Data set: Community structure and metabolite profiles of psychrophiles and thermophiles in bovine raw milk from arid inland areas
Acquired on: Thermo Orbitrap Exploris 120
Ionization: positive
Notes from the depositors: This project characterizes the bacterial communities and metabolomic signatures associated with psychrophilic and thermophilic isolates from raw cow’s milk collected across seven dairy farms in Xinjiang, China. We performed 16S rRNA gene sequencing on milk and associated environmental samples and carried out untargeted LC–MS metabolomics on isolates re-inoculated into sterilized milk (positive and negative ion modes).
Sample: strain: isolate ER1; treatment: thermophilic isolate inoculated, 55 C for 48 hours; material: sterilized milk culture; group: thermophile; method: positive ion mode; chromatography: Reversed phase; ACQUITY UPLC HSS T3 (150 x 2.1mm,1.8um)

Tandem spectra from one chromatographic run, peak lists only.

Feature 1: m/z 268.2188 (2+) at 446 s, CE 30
40-100% | 69.0700
10-40% | 133.1015,95.0857,109.1011,121.1013,145.1010,107.0856,119.0856,146.1091,147.1169,203.1800,199.1481,173.1327,233.1793,240.1870,175.1483,177.1635,159.1171
0-10% | 171.1169,227.1793,188.1556,158.1091,81.0699,139.1011,166.1243,161.1329,93.0699,132.0930

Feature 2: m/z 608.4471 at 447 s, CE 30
40-100% | 531.2388,591.2601,559.2337
10-40% | 549.2495,550.2569,515.2442,503.2444,496.2696,577.2448,495.2658,521.2557,548.2388,439.2034,485.2338,440.2070,504.2488
0-10% | 475.2118,541.2235,477.2260,476.2132,459.2172,420.2310,383.1411,513.2293,486.2035,535.2331,536.2401,580.2631

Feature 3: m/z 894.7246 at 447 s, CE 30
40-100% | 540.2451,539.2420
10-40% | 894.7278,541.2482
0-10% | 617.4560,595.4731,637.4807,638.4831,319.2245,613.4791

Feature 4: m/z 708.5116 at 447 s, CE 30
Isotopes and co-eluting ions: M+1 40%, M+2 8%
40-100% | 495.2664,551.3291
10-40% | 496.2698,607.3920,439.2036,552.3325
0-10% | 608.3933

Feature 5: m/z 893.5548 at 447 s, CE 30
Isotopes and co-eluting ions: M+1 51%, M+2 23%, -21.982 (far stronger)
40-100% | 539.2421
10-40% | 540.2453
0-10% | 637.4806

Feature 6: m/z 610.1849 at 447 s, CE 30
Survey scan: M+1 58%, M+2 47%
40-100% | 73.0469,285.0103,356.0710,357.0683,355.0703,533.2451,91.0574,239.0951,593.2671,299.0621,286.0101,221.0846,287.0073,561.2407
10-40% | 149.0451,300.0625,301.0580,114.0732,240.0955,402.9836,167.0551,222.0855,594.2676,420.9956,517.2496,241.0929,552.2642,401.9858

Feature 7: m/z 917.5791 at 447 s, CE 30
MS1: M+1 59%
40-100% | 580.2645,566.2485,608.2579,581.2681,640.2854,579.2612,607.2529,565.2455
10-40% | 504.2480,553.2763,552.2718,567.2513,641.2872,522.2573,639.2818,503.2449,521.2538,609.2604,548.2363,554.2796,637.4819,505.2521,800.5565,547.2333,639.4901
0-10% | 886.5571,481.2550,887.5579

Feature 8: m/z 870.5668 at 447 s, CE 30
40-100% | 593.2728,533.2537,592.2690
0-10% | 531.2396,591.2637,532.2441

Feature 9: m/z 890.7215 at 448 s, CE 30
40-100% | 593.2665,533.2455,594.2691,592.2634,611.2759,532.2424,561.2402
10-40% | 610.2721,534.2485,560.2371,551.2553,612.2794,550.2516,562.2430,531.2390,552.2585,591.2598,517.2501,516.2461,549.2471,609.2687,505.2513,504.2476
0-10% | 559.2340,515.2411,486.2348,595.2700,487.2409

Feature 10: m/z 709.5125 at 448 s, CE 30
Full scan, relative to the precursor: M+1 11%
40-100% | 495.2663,496.2696,551.3287,552.3324
10-40% | 439.2037,608.3938,607.3925
0-10% | 440.2055,497.2721,553.3344

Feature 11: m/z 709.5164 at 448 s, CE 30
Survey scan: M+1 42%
40-100% | 495.2661,496.2698,551.3288,552.3323
10-40% | 439.2033,608.3942,607.3906
0-10% | 709.5242,440.2074,553.3348,497.2737,383.1400

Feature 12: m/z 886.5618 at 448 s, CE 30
40-100% | 591.2589,531.2383,609.2693
10-40% | 559.2329,549.2491,608.2621,515.2440
0-10% | 548.2418,503.2445,590.2531,536.2418,541.2236,485.2332,607.2549,521.2561

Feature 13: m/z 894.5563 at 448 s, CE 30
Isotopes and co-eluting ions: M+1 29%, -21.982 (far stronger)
40-100% | 539.2417,540.2449
0-10% | 541.2466,637.4806,617.4547,595.4703

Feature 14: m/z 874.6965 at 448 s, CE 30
40-100% | 595.2809,594.2774,596.2845,535.2612
10-40% | 534.2582,593.2733,536.2640,533.2551
0-10% | 592.2690,597.2869

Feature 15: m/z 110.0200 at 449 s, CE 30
40-100% | 87.0041,110.0201,77.9988
10-40% | 42.0339
0-10% | 88.0043,99.0133,86.0065,90.0080,68.9934,96.0094

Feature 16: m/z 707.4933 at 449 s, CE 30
40-100% | 707.4933,495.2661,551.3288
10-40% | 607.3919,439.2034
0-10% | 496.2683,552.3312

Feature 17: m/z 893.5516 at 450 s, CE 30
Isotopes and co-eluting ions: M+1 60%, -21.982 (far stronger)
40-100% | 539.2418
10-40% | 540.2450
0-10% | 637.4813

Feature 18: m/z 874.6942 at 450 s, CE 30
40-100% | 595.2806,594.2773,535.2611,596.2843
10-40% | 534.2582,593.2734,536.2640,533.2551
0-10% | 592.2688,597.2867

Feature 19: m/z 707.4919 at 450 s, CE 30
40-100% | 707.4932,495.2661,551.3287
10-40% | 607.3918,439.2035
0-10% | 496.2690,552.3306
